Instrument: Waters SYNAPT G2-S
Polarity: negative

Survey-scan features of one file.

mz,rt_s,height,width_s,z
219.138,283,7.9e2,4,-
612.195,283,6.0e2,8,-
331.115,283,3.1e2,4,-
383.078,283,3.1e2,4,-
514.229,284,1.8e3,9,1
247.058,284,1.3e3,4,-
243.102,284,1.1e3,4,-
389.143,284,8.3e2,6,-
137.097,284,7.1e2,7,-
329.099,284,6.9e2,4,-
181.087,284,5.5e2,4,-
345.024,284,3.9e2,6,-
175.026,284,3.6e2,13,-
280.973,284,3.5e2,26,-
525.267,284,3.2e2,5,-
360.987,284,3.1e2,5,-
135.045,284,2.7e2,48,-
282.133,285,3.7e3,6,1
515.082,285,2.7e3,14,1
387.200,285,2.2e3,5,-
361.148,285,2.0e3,5,1
184.097,285,9.6e2,5,-
217.122,285,4.5e2,4,-
475.084,285,4.3e2,6,-
393.070,285,4.0e2,17,-
201.113,285,3.3e2,14,-
509.040,285,2.6e2,16,-
363.161,286,8.6e2,5,-
335.001,286,5.9e2,12,-
130.966,286,4.0e2,18,-
238.108,286,3.8e2,9,-
395.027,286,3.5e2,25,-
241.882,286,2.9e2,12,-
244.155,286,2.9e2,7,-
251.094,286,2.8e2,8,-
198.113,288,2.0e3,6,-
265.143,288,6.4e2,6,-
248.899,288,4.4e2,16,-
352.821,288,3.4e2,12,-
235.941,288,2.7e2,13,-
252.942,288,2.6e2,18,-
447.127,289,1.4e3,5,-
350.004,289,3.8e2,6,-
236.091,289,3.1e2,19,-
253.144,289,2.6e2,9,-
635.030,289,2.4e2,7,-
361.185,290,2.0e3,6,1
385.184,290,1.4e3,8,1
244.976,290,3.1e2,26,-
347.169,291,1.8e3,4,1
377.194,291,1.1e3,4,1
426.165,291,2.9e2,5,-
316.122,291,2.7e2,4,-
364.021,291,2.6e2,21,-
264.983,291,2.4e2,22,-
186.113,292,3.3e3,5,1
586.121,292,1.3e3,4,-
359.115,292,1.1e3,4,-
608.104,292,4.8e2,5,-
306.062,292,4.8e2,4,-
236.093,292,4.5e2,13,-
152.917,292,4.0e2,55,-
421.111,292,2.5e2,5,-
301.147,293,4.5e2,6,-
284.149,293,4.3e2,5,-
347.206,293,4.0e2,5,-
352.826,293,2.5e2,6,-
459.089,293,2.4e2,6,-
433.204,294,7.0e2,5,-
242.139,294,6.0e2,5,-
210.077,294,4.7e2,5,-
332.061,294,3.7e2,4,-
607.066,294,3.4e2,5,-
321.154,294,3.3e2,9,-
384.022,294,3.2e2,4,-
179.056,294,3.0e2,8,-
239.128,294,2.6e2,7,-
474.120,294,2.3e2,4,-
275.127,294,2.2e2,5,-
493.132,295,3.6e3,4,1
441.171,295,2.3e3,7,1
747.372,295,1.9e3,4,-
613.080,295,4.2e2,6,-
391.194,295,4.0e2,7,-
359.170,295,3.4e2,6,-
439.157,295,3.4e2,4,-
345.140,295,2.9e2,7,-
223.038,295,2.6e2,11,-
395.166,295,2.6e2,7,-
323.160,296,3.2e3,5,1
425.178,296,3.0e3,5,1
248.988,296,4.1e2,22,-
277.003,296,3.2e2,18,-
202.051,296,2.9e2,17,-
558.130,296,2.9e2,24,-
263.128,297,3.0e3,6,1
695.169,297,6.4e2,35,-
219.139,297,4.9e2,5,-
405.211,297,4.3e2,5,-
427.192,297,2.4e2,11,-
